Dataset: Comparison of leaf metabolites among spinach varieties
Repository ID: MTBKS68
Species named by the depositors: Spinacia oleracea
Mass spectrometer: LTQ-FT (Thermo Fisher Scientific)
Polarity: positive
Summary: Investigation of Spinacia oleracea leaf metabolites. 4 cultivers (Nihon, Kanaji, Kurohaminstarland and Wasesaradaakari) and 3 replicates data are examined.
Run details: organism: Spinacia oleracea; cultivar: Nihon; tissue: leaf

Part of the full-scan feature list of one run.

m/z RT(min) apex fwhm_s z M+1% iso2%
198.076 10.15 1.6e5 7 1 11 -
239.102 10.18 1.0e5 9 - - -
198.076 10.21 1.8e5 7 1 10 -
307.083 10.89 8.2e4 15 - - -
173.129 11.67 9.5e4 10 - - -
173.128 11.73 1.5e5 7 - - -
173.128 11.89 3.5e5 13 1 14 -
132.102 11.89 6.6e4 9 - - -
182.080 12.01 7.4e4 6 - - -
223.107 12.08 1.6e5 8 - - -
378.035 12.08 1.5e5 108 - - -
235.180 12.11 8.5e4 20 1 20 -
132.102 12.23 7.2e4 8 - - -
173.128 12.26 5.9e5 10 1 13 -
173.126 12.31 6.3e4 12 - - -
173.128 12.34 5.2e5 14 1 15 -
199.192 12.95 1.7e5 8 - - -
235.180 13.39 9.2e4 69 - - -
168.102 13.46 6.6e4 8 - - -
378.035 13.98 1.7e5 124 1 14 -
198.112 14.18 5.6e4 8 - - -
207.113 14.38 9.2e4 10 1 17 -
207.113 14.51 5.7e5 10 1 15 -
166.086 14.51 3.7e5 8 1 10 -
166.086 14.54 3.3e5 13 1 11 -
609.280 14.54 3.1e5 785 1 28 -
810.916 14.76 1.4e5 412 - - -
378.035 15.06 1.7e5 32 - - -
380.032 15.06 5.5e4 44 - - -
378.035 15.38 1.9e5 15 - - -
235.180 15.38 1.2e5 140 - - -
380.032 15.38 5.9e4 56 - - -
266.232 15.38 5.6e4 20 - - -
645.249 15.89 6.8e4 13 1 26 -
378.035 16.01 1.8e5 34 - - -
376.038 16.25 2.4e5 271 1 15 77
346.160 16.39 6.3e4 12 3 46 -
376.038 16.45 2.2e5 48 - - -
385.185 16.59 7.4e4 9 - - -
380.032 16.63 5.8e4 48 - - -
965.276 16.66 9.5e4 8 - - -
246.124 16.86 1.1e5 5 1 22 -
246.123 16.89 2.1e5 7 1 28 -
409.186 16.89 6.1e4 5 - - -
206.100 16.89 5.5e4 5 - - -
205.097 16.92 7.6e5 5 1 14 -
206.100 16.92 8.1e4 7 - - -
246.124 16.95 4.3e5 10 1 14 -
593.197 16.95 1.6e5 11 1 29 -
409.187 16.95 1.5e5 5 1 22 -
205.097 16.98 9.5e5 8 1 11 -
633.515 17.08 9.0e4 8 - - -
633.715 17.08 7.3e4 5 - - -
406.134 17.08 6.3e4 8 - - -
1095.474 17.31 7.8e4 8 - - -
1095.674 17.31 5.7e4 8 - - -
1095.273 17.31 5.6e4 10 - - -
376.038 17.34 2.1e5 18 - - -
657.165 17.37 2.5e5 9 1 30 -
378.035 17.52 1.7e5 21 - - -
645.249 17.55 5.5e4 9 - - -
833.234 17.58 1.3e5 8 1 36 11
378.035 17.86 1.8e5 23 1 14 -
951.260 17.89 7.4e4 10 - - -
1117.687 17.94 5.4e4 8 - - -
340.829 17.97 7.9e5 9 3 52 -
510.739 17.97 2.9e5 6 2 57 -
331.485 17.97 1.9e5 5 - - -
376.038 17.97 1.9e5 7 - - -
496.724 17.97 1.4e5 5 - - -
344.134 18.10 5.6e4 10 - - -
1048.386 18.13 2.0e6 9 3 158 -
1157.086 18.13 2.3e5 9 3 163 -
1258.462 18.13 1.5e5 7 - - -
235.180 18.13 1.5e5 155 - - -
787.042 18.13 9.8e4 9 - - -
796.279 18.13 9.5e4 9 2 50 -
811.417 18.13 8.1e4 405 - - -
1048.778 18.13 7.9e4 7 1 40 -
796.529 18.13 7.2e4 11 - - -
637.224 18.13 7.2e4 9 - - -
1049.109 18.13 6.0e4 9 - - -
637.424 18.13 5.9e4 9 - - -
786.792 18.13 5.7e4 11 2 103 -
819.219 18.25 6.9e4 8 - - -
376.039 18.31 1.9e5 8 - - -
648.252 18.31 9.1e4 9 - - -
1029.377 18.37 1.2e5 8 3 166 -
951.261 18.48 5.7e4 11 1 33 -
376.038 18.56 2.6e5 33 - - -
378.035 18.56 1.9e5 28 - - -
380.032 18.56 6.6e4 25 - - -
810.414 18.62 1.8e5 540 - - -
1043.054 18.65 1.5e6 7 3 147 -
1042.993 18.65 2.1e5 7 3 157 -
1043.417 18.65 1.3e5 14 3 99 -
1162.758 18.65 7.6e4 8 - - -
1231.802 18.65 7.4e4 7 - - -
634.224 18.65 6.8e4 7 - - -
783.043 18.65 6.7e4 7 - - -
792.279 18.65 6.7e4 7 - - -
521.863 18.65 6.2e4 7 - - -
1043.441 18.65 5.4e4 7 3 95 -
634.023 18.65 5.3e4 10 - - -
1127.309 18.69 1.9e5 10 1 46 19
1162.425 18.69 1.1e5 8 - - -
1162.092 18.69 1.1e5 8 1 44 -
1178.106 18.69 6.9e4 8 - - -
565.249 18.69 5.6e4 10 - - -
420.186 18.72 9.0e4 8 - - -
374.144 18.76 9.7e4 10 - - -
1081.729 18.76 8.3e4 7 - - -
1082.063 18.76 6.2e4 10 3 98 -
1024.380 18.89 8.2e4 8 3 98 -
380.032 18.89 7.2e4 11 - - -
376.038 18.92 2.9e5 46 1 16 73
235.180 18.92 1.7e5 37 - - -
1001.372 19.03 2.5e5 9 3 144 -
759.198 19.03 1.2e5 9 - - -
1019.380 19.06 2.3e5 8 3 135 -
1020.382 19.06 2.2e5 8 - - -
789.207 19.13 6.8e6 9 1 32 9
790.196 19.13 2.1e5 11 1 22 -
394.605 19.13 1.8e5 9 - - -
394.595 19.13 1.4e5 9 2 25 -
808.182 19.13 8.7e4 9 2 89 -
394.609 19.13 8.1e4 6 - - -
657.166 19.13 7.1e4 9 - - -
394.613 19.13 6.4e4 9 - - -
963.357 19.16 9.0e4 9 3 141 -
982.365 19.21 8.8e5 9 3 127 -
982.311 19.21 1.3e5 9 3 144 -
1000.372 19.28 1.4e6 8 3 144 -
1000.315 19.28 2.1e5 8 3 136 -
1006.382 19.28 1.8e5 6 3 95 -
1001.067 19.28 9.7e4 6 - - -
760.017 19.28 6.9e4 8 - - -
760.518 19.31 1.4e5 8 - - -
760.268 19.31 1.3e5 8 2 66 -
1119.073 19.31 8.8e4 8 3 137 -
996.271 19.31 6.7e4 8 - - -
374.144 19.41 2.3e5 11 1 19 -
1141.324 19.41 1.7e5 9 - - -
713.229 19.41 1.4e5 9 - - -
730.255 19.41 1.1e5 11 1 41 -
380.032 19.41 6.3e4 15 - - -
378.035 19.46 2.0e5 18 - - -
657.166 19.62 8.9e4 9 - - -
563.233 19.67 3.2e5 11 1 22 -
580.259 19.67 1.4e5 11 1 19 -
906.382 19.80 9.8e4 8 2 103 -
503.248 19.80 7.5e4 8 - - -
906.132 19.80 7.1e4 8 2 159 -
538.286 19.80 6.6e4 11 1 32 -
773.213 19.92 6.1e5 9 1 38 -
378.035 19.92 2.1e5 33 1 13 -
803.223 20.02 5.3e6 11 1 31 8
401.613 20.02 1.4e5 11 - - -
401.603 20.02 1.1e5 11 - - -
610.271 20.02 7.9e4 11 - - -
803.190 20.06 5.3e5 11 1 36 6
803.244 20.06 2.6e5 13 - - -
671.182 20.06 1.8e5 11 1 23 -
803.160 20.06 1.3e5 11 - - -
803.263 20.06 8.7e4 11 - - -
380.032 20.06 6.2e4 33 - - -
431.191 20.06 5.4e4 16 - - -
657.166 20.14 4.5e6 10 1 30 6
1313.327 20.14 2.3e5 7 1 60 -
328.584 20.14 1.4e5 10 2 28 -
328.577 20.14 7.1e4 8 - - -
676.140 20.17 9.4e4 8 1 31 -
658.181 20.17 7.6e4 10 - - -
593.244 20.23 2.3e5 8 1 28 -
610.270 20.23 1.4e5 8 1 34 -
685.161 20.26 6.3e4 9 - - -
1009.283 20.30 4.2e5 9 1 51 20
607.202 20.38 2.6e5 14 1 32 5
642.239 20.38 1.4e5 14 1 29 -
670.291 20.38 5.3e4 10 - - -
751.244 20.42 2.0e5 9 1 28 -
786.281 20.42 5.5e4 9 1 40 -
445.134 20.42 5.4e4 12 - - -
511.326 20.46 6.3e4 8 - - -
633.238 20.49 1.2e5 11 1 35 -
668.276 20.53 2.2e5 11 1 37 -
651.249 20.53 1.7e5 11 1 28 -
266.232 20.58 5.6e4 29 - - -
698.287 20.68 2.3e5 14 1 33 -
681.260 20.68 2.2e5 14 1 35 8
519.207 20.68 1.2e5 14 1 29 -
974.427 20.71 9.0e4 7 - - -
412.217 20.71 8.8e4 7 - - -
743.166 20.71 8.8e4 10 - - -
935.246 20.75 7.6e5 12 1 41 16
974.176 20.75 7.8e4 10 2 95 -
378.035 20.80 2.0e5 41 - - -
965.256 20.91 5.5e5 9 1 51 18
965.204 20.91 7.8e4 9 1 46 -
666.260 20.91 7.2e4 14 1 23 -
